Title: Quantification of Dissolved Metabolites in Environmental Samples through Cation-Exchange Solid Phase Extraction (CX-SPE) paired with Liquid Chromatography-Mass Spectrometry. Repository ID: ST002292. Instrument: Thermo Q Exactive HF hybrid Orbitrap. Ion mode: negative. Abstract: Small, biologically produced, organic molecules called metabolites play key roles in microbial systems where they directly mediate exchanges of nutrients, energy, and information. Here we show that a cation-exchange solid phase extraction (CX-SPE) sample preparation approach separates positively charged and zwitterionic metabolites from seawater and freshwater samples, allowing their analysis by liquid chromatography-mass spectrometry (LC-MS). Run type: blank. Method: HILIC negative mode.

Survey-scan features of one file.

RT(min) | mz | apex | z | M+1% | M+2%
2.24 | 237.125 | 5.3e5 | - | - | -
2.24 | 261.135 | 4.7e5 | - | - | -
2.24 | 185.082 | 4.1e5 | - | - | -
2.24 | 256.029 | 3.7e5 | - | - | -
2.24 | 224.015 | 3.5e5 | - | - | -
2.26 | 101.060 | 3.0e6 | - | - | -
2.26 | 159.102 | 1.8e6 | 1 | 8 | -
2.26 | 94.029 | 7.7e5 | - | - | -
2.26 | 143.071 | 7.5e5 | - | - | -
2.26 | 128.083 | 7.3e5 | - | - | -
2.26 | 145.086 | 5.8e5 | - | - | -
2.26 | 257.176 | 4.2e5 | - | - | -
2.26 | 222.077 | 4.1e5 | - | - | -
2.26 | 196.055 | 3.9e5 | 2 | 30 | -
2.26 | 206.082 | 3.5e5 | - | - | -
2.26 | 235.026 | 3.4e5 | 2 | 24 | -
2.27 | 121.029 | 1.7e7 | 1 | 7 | -
2.27 | 168.030 | 6.1e6 | 1 | 7 | -
2.27 | 129.055 | 5.0e5 | - | - | -
2.27 | 192.066 | 3.9e5 | - | - | -
2.29 | 243.161 | 5.6e5 | 1 | 16 | -
2.29 | 117.055 | 4.9e5 | - | - | -
2.30 | 186.113 | 5.8e5 | 1 | 12 | -
2.30 | 169.098 | 4.4e5 | - | - | -
2.30 | 87.044 | 4.1e5 | - | - | -
2.37 | 145.051 | 5.8e5 | - | - | -
2.37 | 163.062 | 3.8e5 | - | - | -
2.41 | 238.072 | 7.2e5 | 1 | 12 | -
2.55 | 139.006 | 4.4e5 | - | - | -
2.57 | 170.996 | 3.9e5 | - | - | -
2.62 | 106.040 | 1.5e7 | 1 | 5 | -
2.62 | 107.035 | 2.4e6 | - | - | -
2.62 | 132.056 | 1.6e6 | 1 | 8 | -
2.62 | 91.029 | 1.6e6 | 1 | 5 | -
2.62 | 120.056 | 1.1e6 | - | - | -
2.62 | 130.040 | 9.6e5 | - | - | -
2.62 | 145.051 | 9.6e5 | - | - | -
2.62 | 121.051 | 8.7e5 | - | - | -
2.62 | 105.045 | 8.6e5 | - | - | -
2.62 | 131.036 | 7.8e5 | - | - | -
2.62 | 133.051 | 7.3e5 | - | - | -
2.62 | 171.067 | 6.9e5 | - | - | -
2.62 | 157.051 | 6.4e5 | 1 | 8 | -
2.62 | 163.062 | 6.1e5 | 1 | 7 | -
2.62 | 148.051 | 5.6e5 | 1 | 9 | -
2.62 | 159.067 | 5.4e5 | - | - | -
2.62 | 147.067 | 5.2e5 | 1 | 7 | -
2.62 | 134.035 | 4.8e5 | - | - | -
2.62 | 186.078 | 4.6e5 | 1 | 8 | -
2.62 | 150.067 | 4.4e5 | - | - | -
2.62 | 90.009 | 4.2e5 | - | - | -
2.62 | 122.035 | 4.0e5 | - | - | -
2.62 | 172.062 | 3.4e5 | - | - | -
2.68 | 61.001 | 3.4e5 | - | - | -
2.74 | 109.040 | 1.6e6 | 1 | 6 | -
2.74 | 91.029 | 1.4e6 | - | - | -
2.74 | 65.013 | 1.4e6 | - | - | -
2.74 | 82.040 | 1.1e6 | - | - | -
2.74 | 92.024 | 1.0e6 | - | - | -
2.74 | 68.013 | 5.6e5 | - | - | -
2.74 | 136.051 | 4.9e5 | - | - | -
2.74 | 110.035 | 3.7e5 | - | - | -
2.82 | 121.029 | 5.6e5 | - | - | -
2.88 | 114.935 | 1.7e6 | - | - | -
2.88 | 116.934 | 6.9e5 | - | - | -
2.88 | 96.976 | 6.1e5 | - | - | -
2.88 | 337.907 | 4.8e5 | - | - | -
2.91 | 139.965 | 1.4e7 | 1 | 1 | 4
2.94 | 79.956 | 5.6e5 | - | - | -
2.99 | 61.001 | 4.0e5 | - | - | -
3.07 | 95.979 | 9.5e5 | - | - | -
3.12 | 119.975 | 2.1e6 | 1 | 2 | 4
3.12 | 114.935 | 5.9e5 | - | - | -
3.13 | 129.060 | 7.7e6 | 1 | 5 | -
3.15 | 164.986 | 3.8e5 | - | - | -
3.23 | 196.025 | 1.6e6 | 1 | 9 | -
3.23 | 152.035 | 1.6e6 | 1 | 8 | -
3.27 | 114.935 | 5.4e5 | - | - | -
3.27 | 61.001 | 4.8e5 | - | - | -
3.29 | 133.991 | 8.9e5 | 1 | 5 | 5
3.29 | 80.964 | 7.9e5 | - | - | -
3.32 | 228.034 | 5.8e5 | 1 | 11 | 18
3.37 | 96.976 | 6.7e5 | - | - | -
3.41 | 106.040 | 1.9e7 | 1 | 5 | -
3.41 | 107.035 | 2.6e6 | 1 | 3 | -
3.41 | 83.024 | 2.4e6 | 1 | 4 | -
3.41 | 109.040 | 2.4e6 | 1 | 6 | -
3.41 | 91.029 | 2.0e6 | 1 | 5 | -
3.41 | 65.013 | 2.0e6 | - | - | -
3.41 | 82.040 | 1.6e6 | 1 | 3 | 6
3.41 | 132.056 | 1.6e6 | 1 | 7 | 7
3.41 | 92.024 | 1.4e6 | - | - | -
3.41 | 145.051 | 1.2e6 | 1 | 8 | -
3.41 | 120.056 | 1.1e6 | 1 | 7 | -
3.41 | 121.051 | 8.9e5 | - | - | -
3.41 | 133.051 | 8.6e5 | 1 | 5 | 16
3.41 | 163.062 | 8.2e5 | - | - | -
3.41 | 130.040 | 8.1e5 | 1 | 8 | 5
3.41 | 105.045 | 8.1e5 | - | - | -
3.41 | 136.051 | 8.0e5 | - | - | -
